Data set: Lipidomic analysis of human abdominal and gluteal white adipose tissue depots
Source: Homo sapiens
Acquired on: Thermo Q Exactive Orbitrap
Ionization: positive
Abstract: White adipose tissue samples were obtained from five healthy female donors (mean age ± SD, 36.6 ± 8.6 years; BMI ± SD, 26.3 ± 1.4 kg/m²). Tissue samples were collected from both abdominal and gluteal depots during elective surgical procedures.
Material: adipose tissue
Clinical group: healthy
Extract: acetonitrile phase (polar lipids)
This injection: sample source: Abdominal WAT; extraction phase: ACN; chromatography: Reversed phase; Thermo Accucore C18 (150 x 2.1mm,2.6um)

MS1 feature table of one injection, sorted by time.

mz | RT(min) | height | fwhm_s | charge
711.4466 | 6.50 | 4.2e5 | 13 | -
409.3111 | 6.50 | 4.1e5 | 8 | -
694.4197 | 6.50 | 2.0e5 | 16 | -
726.4338 | 6.50 | 1.5e5 | 37 | -
732.3755 | 6.50 | 1.4e5 | 21 | -
739.4782 | 6.50 | 1.2e5 | 16 | -
865.7701 | 6.50 | 6.3e4 | 29 | -
287.2418 | 6.50 | 6.3e4 | 32 | -
293.1745 | 6.50 | 6.2e4 | 69 | -
486.3798 | 6.50 | 6.2e4 | 30 | -
314.2778 | 6.50 | 5.7e4 | 35 | -
695.4273 | 6.55 | 4.9e5 | 13 | -
774.5661 | 6.55 | 4.7e5 | 32 | 1
319.2270 | 6.55 | 2.2e5 | 13 | -
571.4641 | 6.55 | 1.4e5 | 24 | -
386.4000 | 6.55 | 1.2e5 | 48 | -
860.5981 | 6.55 | 7.3e4 | 64 | -
260.1578 | 6.55 | 6.4e4 | 40 | -
546.4015 | 6.55 | 5.9e4 | 32 | -
370.1292 | 6.55 | 5.9e4 | 59 | -
520.3562 | 6.59 | 4.8e5 | 8 | -
596.5108 | 6.59 | 4.0e5 | 35 | 1
772.5479 | 6.63 | 6.0e5 | 37 | 1
270.2797 | 6.63 | 7.2e4 | 67 | -
301.9008 | 6.63 | 5.6e4 | 21 | -
818.5923 | 6.68 | 2.2e5 | 29 | 1
796.5498 | 6.68 | 9.8e4 | 11 | -
448.2928 | 6.68 | 8.9e4 | 205 | -
552.4846 | 6.72 | 3.6e5 | 37 | 1
495.8907 | 6.72 | 1.2e5 | 40 | -
389.5890 | 6.72 | 1.1e5 | 205 | -
359.2054 | 6.72 | 8.1e4 | 232 | -
541.4226 | 6.77 | 6.3e5 | 11 | -
534.3208 | 6.77 | 4.1e5 | 11 | -
496.3645 | 6.77 | 3.1e5 | 11 | -
708.5165 | 6.77 | 9.0e4 | 13 | -
897.5647 | 6.81 | 4.8e5 | 11 | -
478.3903 | 6.81 | 3.8e5 | 67 | 1
510.3288 | 6.81 | 1.6e5 | 35 | -
471.2882 | 6.81 | 1.6e5 | 32 | -
